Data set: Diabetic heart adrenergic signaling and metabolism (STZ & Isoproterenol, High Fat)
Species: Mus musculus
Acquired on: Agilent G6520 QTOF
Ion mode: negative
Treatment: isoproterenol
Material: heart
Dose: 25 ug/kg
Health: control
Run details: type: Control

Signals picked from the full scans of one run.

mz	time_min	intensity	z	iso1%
342.129	4.60	8.1e2	-	-
168.010	4.62	1.5e3	-	-
818.505	4.64	2.8e3	-	-
794.491	4.64	1.4e3	-	-
189.009	4.64	8.8e2	-	-
407.275	4.65	1.3e3	1	40
271.100	4.67	1.1e3	-	-
442.120	4.67	1.0e3	-	-
172.952	4.67	7.9e2	-	-
335.210	4.69	9.4e2	-	-
245.968	4.69	9.0e2	-	-
147.988	4.70	1.0e3	-	-
113.046	4.70	9.6e2	-	-
852.517	4.70	8.3e2	-	-
826.495	4.70	8.1e2	1	52
815.510	4.70	8.0e2	-	-
814.516	4.72	1.4e3	-	-
913.599	4.72	9.2e2	-	-
257.228	4.72	8.4e2	-	-
165.066	4.74	3.7e3	-	-
383.275	4.74	9.0e2	-	-
242.173	4.75	3.1e3	-	-
481.238	4.75	8.5e2	-	-
365.218	4.77	1.5e3	-	-
343.109	4.77	1.2e3	-	-
452.122	4.77	1.0e3	-	-
147.037	4.79	2.9e3	-	-
912.598	4.79	2.6e3	-	-
189.013	4.79	8.6e2	-	-
474.177	4.80	1.1e3	-	-
109.023	4.80	9.3e2	-	-
375.203	4.80	8.7e2	-	-
385.242	4.80	8.0e2	-	-
153.013	4.82	3.2e3	-	-
204.074	4.82	1.9e3	-	-
288.070	4.82	1.7e3	-	-
112.979	4.82	9.4e2	-	-
486.315	4.82	8.8e2	-	-
937.971	4.82	8.4e2	-	-
1033.956	4.82	8.2e2	-	-
